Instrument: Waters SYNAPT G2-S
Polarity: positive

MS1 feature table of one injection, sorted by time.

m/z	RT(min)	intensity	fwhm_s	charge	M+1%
397.828	21.59	2.8e2	49	-	-
289.860	21.64	4.6e2	44	-	-
280.905	21.64	3.4e2	103	-	-
479.750	21.64	3.2e2	52	-	-
226.907	21.64	2.7e2	44	-	-
462.785	21.64	2.5e2	44	-	-
457.764	21.64	2.3e2	87	-	-
340.836	21.64	2.2e2	24	-	-
198.938	21.64	2.1e2	36	-	-
454.795	21.64	1.8e2	43	-	-
369.832	21.72	7.2e2	44	-	-
334.823	21.72	4.8e2	76	-	-
194.908	21.72	4.5e2	84	-	-
297.876	21.72	3.9e2	108	-	-
192.930	21.72	3.1e2	64	-	-
234.903	21.72	3.1e2	31	-	-
335.854	21.72	2.7e2	20	-	-
464.744	21.72	2.1e2	33	-	-
365.828	21.72	1.9e2	39	-	-
230.930	21.72	1.9e2	33	-	-
270.913	21.78	4.1e2	52	-	-
401.811	21.78	3.2e2	48	-	-
457.774	21.78	2.4e2	41	-	-
428.036	21.78	2.2e2	112	-	-
350.831	21.78	2.0e2	39	-	-
367.800	21.86	3.4e2	67	-	-
386.803	21.86	3.2e2	28	-	-
319.857	21.86	3.2e2	20	-	-
304.895	21.86	3.1e2	48	-	-
408.791	21.86	2.9e2	120	-	-
408.828	21.86	2.5e2	33	-	-
198.903	21.86	2.4e2	28	-	-
281.051	21.86	2.3e2	48	-	-
396.783	21.86	2.3e2	48	-	-
266.859	21.86	2.3e2	56	-	-
169.912	21.86	2.2e2	43	-	-
356.804	21.86	1.9e2	64	-	-
212.919	21.86	1.6e2	28	-	-
258.886	21.91	6.0e2	87	-	-
219.898	21.91	4.9e2	156	-	-
235.873	21.91	3.8e2	67	-	-
397.796	21.91	3.8e2	310	-	-
418.773	21.91	3.7e2	204	-	-
262.924	21.91	3.2e2	35	-	-
477.779	21.91	3.1e2	112	-	-
312.839	21.91	3.1e2	72	-	-
363.819	21.91	3.1e2	159	-	-
200.926	21.91	3.0e2	164	-	-
247.889	21.91	2.7e2	16	-	-
386.839	21.91	2.5e2	33	-	-
168.921	21.91	2.2e2	31	-	-
409.813	21.91	2.1e2	69	-	-
449.784	21.91	2.1e2	67	-	-
355.071	21.91	1.7e2	41	-	-
372.840	21.91	1.6e2	28	-	-
362.925	21.97	5.7e2	148	-	-
248.885	21.97	4.8e2	28	-	-
365.108	21.97	4.0e2	56	-	-
297.834	21.97	3.9e2	39	-	-
281.863	21.97	3.8e2	112	-	-
309.870	21.97	3.4e2	64	-	-
223.906	21.97	3.3e2	156	-	-
354.868	21.97	3.1e2	151	-	-
364.823	21.97	2.4e2	25	-	-
415.778	21.97	2.3e2	36	-	-
269.872	22.05	4.7e2	56	-	-
396.795	22.05	4.4e2	39	-	-
302.889	22.05	4.2e2	148	-	-
310.865	22.05	4.0e2	48	-	-
467.794	22.05	3.4e2	44	-	-
325.831	22.05	2.2e2	43	-	-
367.826	22.11	5.1e2	80	-	-
379.792	22.11	3.4e2	52	-	-
318.867	22.11	3.2e2	28	-	-
186.900	22.11	2.7e2	92	-	-
239.883	22.11	2.7e2	51	-	-
297.842	22.11	2.2e2	28	-	-
232.891	22.11	2.2e2	23	-	-
331.837	22.11	1.8e2	41	-	-
343.839	22.11	1.7e2	36	-	-
480.785	22.11	1.6e2	25	-	-
262.863	22.19	7.9e2	79	-	-
367.832	22.19	6.9e2	44	-	-
137.988	22.19	6.1e2	61	-	-
375.814	22.19	5.6e2	28	-	-
347.856	22.19	4.5e2	56	-	-
219.860	22.19	3.7e2	128	-	-
207.902	22.19	3.7e2	84	-	-
324.838	22.19	3.1e2	31	-	-
102.014	22.19	2.5e2	67	-	-
191.917	22.19	2.5e2	59	-	-
331.882	22.19	1.8e2	25	-	-
286.921	22.24	4.9e2	128	-	-
357.838	22.24	4.8e2	59	-	-
280.866	22.24	4.3e2	63	-	-
337.862	22.24	3.8e2	115	-	-
507.753	22.24	3.8e2	67	-	-
411.793	22.24	2.9e2	84	-	-
434.778	22.24	2.7e2	67	-	-
137.965	22.24	2.1e2	156	-	-
382.831	22.24	2.1e2	36	-	-
524.741	22.24	1.5e2	28	-	-
329.875	22.24	1.5e2	39	-	-
396.791	22.32	5.1e2	71	-	-
330.848	22.32	5.0e2	123	-	-
334.818	22.32	4.8e2	39	-	-
289.857	22.32	4.3e2	87	-	-
185.887	22.32	4.3e2	72	-	-
391.818	22.32	3.9e2	72	-	-
507.778	22.32	3.8e2	105	-	-
196.908	22.32	3.2e2	79	-	-
376.847	22.32	3.2e2	51	-	-
273.890	22.32	3.1e2	135	-	-
291.859	22.32	3.1e2	28	-	-
424.798	22.32	2.6e2	33	-	-
486.765	22.32	2.1e2	25	-	-
400.813	22.32	2.1e2	20	-	-
414.801	22.32	2.0e2	71	-	-
242.882	22.32	1.9e2	28	-	-
324.828	22.38	5.3e2	48	-	-
246.889	22.38	4.9e2	128	-	-
270.904	22.38	4.5e2	64	-	-
339.830	22.38	4.2e2	20	-	-
369.826	22.38	3.7e2	79	-	-
152.922	22.38	3.4e2	143	-	-
236.942	22.38	2.9e2	28	-	-
509.744	22.38	2.8e2	39	-	-
462.775	22.38	2.5e2	51	-	-
302.850	22.38	2.4e2	15	-	-
385.809	22.38	2.2e2	76	-	-
377.852	22.38	2.0e2	25	-	-
385.836	22.44	5.4e2	16	-	-
412.763	22.44	4.1e2	59	-	-
336.860	22.44	3.7e2	108	-	-
347.814	22.44	3.3e2	80	-	-
260.884	22.44	3.1e2	23	-	-
368.833	22.44	3.0e2	100	-	-
397.836	22.44	2.5e2	67	-	-
408.784	22.44	2.1e2	36	-	-
338.865	22.44	1.9e2	33	-	-
308.867	22.52	7.4e2	152	-	-
363.861	22.52	5.9e2	44	-	-
392.812	22.52	5.4e2	39	-	-
258.892	22.52	3.6e2	20	-	-
194.936	22.52	3.1e2	108	-	-
381.824	22.52	2.8e2	87	-	-
248.886	22.52	2.4e2	28	-	-
203.052	22.52	2.3e2	103	-	-
161.097	22.52	2.2e2	20	-	-
403.809	22.52	2.0e2	31	-	-
484.763	22.52	1.9e2	59	-	-
248.906	22.52	1.8e2	52	-	-
425.835	22.52	1.8e2	48	-	-
483.726	22.52	1.7e2	41	-	-
192.939	22.57	4.1e2	43	-	-
332.849	22.57	3.2e2	44	-	-
341.831	22.57	3.1e2	48	-	-
387.842	22.57	3.0e2	52	-	-
386.844	22.57	2.7e2	31	-	-
409.787	22.57	2.6e2	44	-	-
346.848	22.57	2.2e2	33	-	-
243.883	22.57	2.0e2	51	-	-
226.910	22.57	1.9e2	28	-	-
295.834	22.65	5.9e2	56	-	-
348.073	22.65	4.0e2	36	-	-
315.855	22.65	3.8e2	33	-	-
246.864	22.65	3.6e2	44	-	-
193.916	22.65	3.2e2	159	-	-
364.820	22.65	2.6e2	72	-	-
467.817	22.65	2.4e2	33	-	-
356.808	22.65	2.4e2	35	-	-
303.883	22.65	2.4e2	36	-	-
305.868	22.65	2.3e2	36	-	-
373.809	22.65	2.2e2	36	-	-
131.951	22.65	2.1e2	51	-	-
198.932	22.65	1.8e2	25	-	-
297.836	22.71	5.0e2	36	-	-
258.882	22.71	3.5e2	23	-	-
229.140	22.71	3.5e2	48	-	-
283.885	22.71	2.9e2	61	-	-
169.933	22.71	2.6e2	79	-	-
291.854	22.71	2.4e2	56	-	-
363.813	22.71	2.1e2	15	-	-
475.813	22.71	2.0e2	43	-	-
136.059	22.71	1.8e2	35	-	-
150.908	22.71	1.5e2	36	-	-
318.853	22.79	7.2e2	79	-	-
409.812	22.79	4.1e2	28	-	-
273.886	22.79	3.6e2	25	-	-
304.893	22.79	3.4e2	88	-	-
408.822	22.79	2.6e2	51	-	-
330.817	22.79	2.6e2	36	-	-
248.900	22.79	2.3e2	43	-	-
185.927	22.79	1.9e2	67	-	-
246.892	22.85	3.8e2	67	-	-
224.911	22.90	1.0e3	184	1	27
270.918	22.90	4.2e2	39	-	-
202.929	22.90	3.3e2	76	-	-
127.039	22.90	2.5e2	76	-	-
170.097	22.90	2.5e2	103	-	-
447.777	22.90	2.1e2	56	-	-
174.937	22.98	3.8e2	103	-	-
217.895	22.98	3.5e2	112	-	-
302.851	22.98	2.7e2	28	-	-
350.826	22.98	2.5e2	20	-	-
212.920	22.98	2.1e2	51	-	-
403.799	22.98	1.9e2	28	-	-
348.880	22.98	1.8e2	39	-	-
319.823	22.98	1.8e2	39	-	-
362.815	22.98	1.5e2	51	-	-
247.894	23.04	5.5e2	61	-	-
244.910	23.04	4.3e2	23	-	-
191.931	23.04	4.2e2	52	-	-
168.926	23.04	3.5e2	48	-	-
407.790	23.04	3.3e2	31	-	-
314.845	23.04	3.0e2	143	-	-
248.880	23.04	2.8e2	20	-	-
229.892	23.04	2.5e2	80	-	-
269.917	23.04	2.5e2	49	-	-
485.797	23.04	2.4e2	52	-	-
319.817	23.04	1.8e2	28	-	-
360.885	23.12	6.1e2	91	-	-
116.932	23.12	5.3e2	116	-	-
267.878	23.12	5.0e2	48	-	-
196.914	23.12	3.8e2	128	-	-
424.790	23.12	3.5e2	143	-	-
209.939	23.12	3.2e2	28	-	-
357.851	23.12	2.6e2	31	-	-
208.909	23.12	2.6e2	31	-	-
402.803	23.12	2.5e2	36	-	-
172.977	23.12	2.2e2	48	-	-
405.851	23.12	2.2e2	80	-	-
315.844	23.12	1.8e2	33	-	-
318.858	23.17	5.1e2	39	-	-
439.794	23.17	5.0e2	112	-	-
270.912	23.17	4.7e2	33	-	-
360.889	23.17	4.6e2	67	-	-
191.918	23.17	3.6e2	44	-	-
375.815	23.17	3.3e2	28	-	-
281.098	23.17	3.1e2	25	-	-
168.916	23.17	2.8e2	95	-	-
281.864	23.17	2.6e2	24	-	-
377.853	23.17	2.4e2	23	-	-
474.777	23.17	2.2e2	48	-	-
487.758	23.17	1.6e2	25	-	-
376.861	23.17	1.5e2	35	-	-
310.869	23.25	3.7e2	56	-	-
370.049	23.25	2.9e2	20	-	-
196.902	23.25	2.3e2	36	-	-
317.820	23.25	2.1e2	39	-	-
210.931	23.25	2.1e2	20	-	-
384.806	23.25	2.0e2	41	-	-
439.820	23.25	1.6e2	28	-	-
329.843	23.31	6.4e2	39	-	-
367.831	23.31	6.0e2	28	-	-
347.855	23.31	4.1e2	39	-	-
252.875	23.31	3.7e2	89	-	-
266.914	23.31	3.2e2	71	-	-
386.805	23.31	2.6e2	56	-	-
338.865	23.31	2.1e2	28	-	-
340.842	23.37	3.9e2	108	-	-
350.831	23.37	2.6e2	39	-	-
392.818	23.45	5.8e2	103	-	-
309.870	23.45	4.5e2	52	-	-
223.907	23.45	3.8e2	80	-	-
370.838	23.45	3.8e2	140	-	-
206.901	23.45	3.8e2	164	-	-
315.857	23.45	2.2e2	76	-	-
114.972	23.45	1.9e2	33	-	-
177.127	23.45	1.5e2	21	-	-
209.929	23.50	1.2e3	23	-	-
149.023	23.50	5.8e2	172	-	-
219.934	23.50	5.3e2	44	-	-
328.882	23.50	4.4e2	41	-	-
331.844	23.50	3.3e2	191	-	-
251.901	23.50	3.3e2	100	-	-
323.828	23.50	2.4e2	16	-	-
341.836	23.50	2.3e2	44	-	-
140.918	23.50	1.9e2	33	-	-
237.937	23.50	1.9e2	36	-	-
425.799	23.50	1.8e2	21	-	-
342.845	23.50	1.4e2	33	-	-
457.768	23.58	3.2e2	76	-	-
244.913	23.58	3.0e2	36	-	-
336.864	23.58	3.0e2	21	-	-
386.839	23.58	2.8e2	43	-	-
259.883	23.58	2.7e2	28	-	-
213.923	23.58	2.5e2	76	-	-
232.891	23.58	2.4e2	64	-	-
419.774	23.58	2.3e2	69	-	-
484.764	23.58	2.1e2	36	-	-
353.832	23.58	2.0e2	28	-	-
316.869	23.58	2.0e2	28	-	-
325.828	23.58	1.9e2	28	-	-
307.869	23.64	7.6e2	48	-	-
389.812	23.64	4.1e2	24	-	-
340.834	23.64	3.3e2	39	-	-
462.774	23.64	3.1e2	20	-	-
382.831	23.64	2.6e2	28	-	-
492.770	23.64	2.4e2	56	-	-
376.854	23.64	2.2e2	23	-	-
266.861	23.64	1.8e2	36	-	-
308.870	23.72	6.4e2	100	-	-
447.811	23.72	4.3e2	92	-	-
247.896	23.72	3.4e2	25	-	-
273.858	23.72	3.1e2	39	-	-
242.924	23.72	3.0e2	56	-	-
387.837	23.72	3.0e2	99	-	-
228.933	23.72	2.8e2	28	-	-
329.873	23.72	1.4e2	28	-	-
262.862	23.78	6.4e2	63	-	-
309.866	23.78	6.0e2	76	-	-
324.833	23.78	5.7e2	128	-	-
402.814	23.78	3.7e2	20	-	-
391.817	23.78	3.5e2	103	-	-
461.772	23.78	3.2e2	23	-	-
477.781	23.78	2.9e2	31	-	-
268.881	23.78	2.6e2	15	-	-
546.739	23.78	2.3e2	25	-	-
381.080	23.78	1.4e2	28	-	-
369.832	23.83	8.5e2	103	-	-
325.835	23.83	3.9e2	31	-	-
417.811	23.83	2.7e2	25	-	-
179.063	23.83	2.6e2	84	-	-
284.877	23.83	2.6e2	108	-	-
164.929	23.83	2.6e2	25	-	-
293.879	23.83	2.4e2	39	-	-
165.923	23.83	2.3e2	61	-	-
169.907	23.83	2.3e2	20	-	-
453.782	23.83	2.2e2	36	-	-
112.053	23.83	1.9e2	28	-	-
382.862	23.83	1.8e2	33	-	-
401.800	23.91	4.9e2	63	-	-
297.875	23.91	3.7e2	135	-	-
247.887	23.91	3.4e2	36	-	-
166.934	23.91	3.3e2	100	-	-
156.975	23.91	3.2e2	76	-	-
193.938	23.91	2.7e2	31	-	-
370.826	23.91	2.0e2	33	-	-
429.771	23.91	1.9e2	36	-	-
317.855	23.97	1.0e3	16	-	-
363.817	23.97	4.2e2	48	-	-
368.838	23.97	3.9e2	88	-	-
252.897	23.97	3.5e2	80	-	-
411.796	23.97	3.2e2	31	-	-
314.881	23.97	3.2e2	39	-	-
185.930	23.97	2.1e2	44	-	-
196.917	23.97	2.1e2	51	-	-
134.943	24.05	6.9e2	33	-	-
339.830	24.05	5.5e2	39	-	-
219.938	24.05	5.0e2	48	-	-
367.825	24.05	3.6e2	72	-	-
101.965	24.05	2.0e2	43	-	-
155.975	24.10	3.3e2	36	-	-
302.076	24.10	3.3e2	39	-	-
330.871	24.10	2.5e2	20	-	-
243.881	24.10	2.0e2	44	-	-
192.944	24.18	6.2e2	28	-	-
296.902	24.18	4.2e2	61	-	-
168.922	24.18	3.8e2	67	-	-
198.940	24.18	3.7e2	39	-	-
242.882	24.18	2.9e2	56	-	-
288.863	24.18	2.6e2	33	-	-
191.919	24.18	2.5e2	48	-	-
222.905	24.18	2.4e2	36	-	-
317.818	24.18	2.2e2	48	-	-
173.080	24.24	6.3e2	41	-	-
350.823	24.24	3.6e2	63	-	-
114.973	24.24	2.8e2	28	-	-
408.823	24.24	2.4e2	39	-	-
349.819	24.24	1.9e2	43	-	-
309.861	24.30	6.8e2	49	-	-
412.795	24.30	3.3e2	28	-	-
439.787	24.30	2.8e2	36	-	-
417.808	24.30	1.8e2	48	-	-
263.873	24.30	1.8e2	36	-	-
294.837	24.30	1.7e2	44	-	-
178.123	24.30	1.7e2	20	-	-
360.880	24.38	4.4e2	16	-	-
178.912	24.38	3.6e2	28	-	-
292.855	24.38	2.2e2	39	-	-
309.852	24.38	2.2e2	44	-	-
348.840	24.38	1.6e2	31	-	-
177.901	24.43	2.0e2	28	-	-
331.848	24.51	4.0e2	28	-	-
355.801	24.51	2.3e2	21	-	-
152.921	24.51	2.3e2	33	-	-
273.885	24.51	2.2e2	48	-	-
235.876	24.57	2.7e2	20	-	-
411.755	24.57	2.0e2	21	-	-
210.928	24.65	2.5e2	63	-	-
330.844	24.71	2.9e2	56	-	-
